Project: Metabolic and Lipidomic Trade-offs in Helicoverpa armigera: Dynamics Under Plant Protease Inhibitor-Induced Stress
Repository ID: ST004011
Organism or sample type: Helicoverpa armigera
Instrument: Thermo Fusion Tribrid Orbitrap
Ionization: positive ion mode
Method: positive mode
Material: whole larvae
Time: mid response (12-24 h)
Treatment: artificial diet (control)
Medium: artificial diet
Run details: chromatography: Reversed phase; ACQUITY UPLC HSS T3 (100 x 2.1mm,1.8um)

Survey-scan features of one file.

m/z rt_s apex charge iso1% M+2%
922.310 840 8.5e4 - - -
666.677 840 8.4e4 - - -
822.635 840 7.4e4 - - -
860.736 842 6.5e5 - - -
916.742 842 3.9e5 - - -
819.718 842 3.5e5 - - -
916.841 842 2.1e5 - - -
989.740 842 1.7e5 1 72 -
957.825 842 1.3e5 - - -
738.677 842 8.3e4 - - -
854.725 844 9.1e5 1 60 19
911.712 844 7.6e5 1 69 -
963.723 844 1.7e5 1 67 -
229.197 844 1.6e5 - - -
1028.862 844 1.5e5 1 93 47
222.694 844 1.5e5 - - -
958.822 844 1.5e5 - - -
865.652 844 1.1e5 - - -
972.860 844 1.1e5 - - -
540.448 844 1.1e5 - - -
222.945 844 1.0e5 - - -
229.448 844 1.0e5 - - -
838.730 844 9.7e4 - - -
229.201 844 9.5e4 - - -
859.681 844 7.8e4 - - -
886.701 844 7.7e4 - - -
980.713 844 5.2e4 - - -
789.683 845 4.8e5 - - -
852.768 845 3.1e5 1 43 -
899.770 845 2.7e5 - - -
726.661 845 2.5e5 1 40 -
1054.878 845 1.8e5 1 80 -
835.861 845 1.8e5 1 49 -
916.867 845 1.5e5 - - -
890.849 845 1.2e5 - - -
222.697 845 9.9e4 - - -
617.515 845 9.6e4 - - -
724.718 845 9.0e4 - - -
222.948 845 7.2e4 - - -
953.697 845 7.1e4 - - -
846.735 845 7.1e4 - - -
772.624 845 5.2e4 - - -
881.762 845 4.9e4 - - -
746.563 845 4.9e4 - - -
871.750 847 8.7e5 - - -
967.699 847 3.6e5 1 64 -
947.768 847 3.1e5 1 47 -
883.737 847 2.7e5 - - -
801.686 847 1.6e5 - - -
969.824 847 1.3e5 - - -
223.691 847 9.5e4 - - -
445.288 847 9.2e4 - - -
467.803 847 8.4e4 - - -
956.773 847 8.1e4 - - -
1020.842 847 7.9e4 - - -
394.353 847 7.3e4 - - -
869.690 847 7.3e4 - - -
385.351 847 6.8e4 - - -
863.654 847 6.7e4 - - -
223.941 847 6.5e4 - - -
584.474 847 5.9e4 - - -
340.357 847 5.5e4 - - -
915.685 849 4.9e5 1 56 -
894.806 849 4.8e5 - - -
854.457 849 3.5e5 - - -
783.649 849 2.4e5 1 64 -
223.687 849 1.3e5 - - -
889.672 849 1.2e5 - - -
957.668 849 1.1e5 - - -
223.938 849 8.3e4 - - -
555.856 849 7.7e4 - - -
1082.666 849 7.3e4 - - -
757.633 849 6.2e4 - - -
316.212 849 4.9e4 - - -
964.855 849 4.8e4 - - -
835.680 851 8.8e5 1 48 18
1134.697 851 3.0e5 1 63 -
680.692 851 1.7e5 1 52 -
946.840 851 1.7e5 - - -
677.552 851 1.6e5 - - -
655.570 851 1.3e5 - - -
725.686 851 9.8e4 - - -
766.728 851 9.6e4 - - -
1032.834 851 9.4e4 - - -
698.666 851 7.6e4 - - -
279.159 851 6.9e4 - - -
956.828 851 5.9e4 - - -
293.248 851 3.8e4 - - -
909.751 853 3.2e5 1 71 38
809.665 853 3.0e5 1 57 20
807.719 853 1.4e5 - - -
724.683 853 1.3e5 - - -
616.567 853 1.1e5 - - -
994.332 853 9.7e4 1 80 101
424.364 853 4.8e4 - - -
666.640 854 7.4e5 1 38 -
930.813 854 7.3e5 1 59 -
899.758 854 6.8e5 - - -
887.711 854 6.1e5 1 65 -
913.726 854 2.9e5 - - -
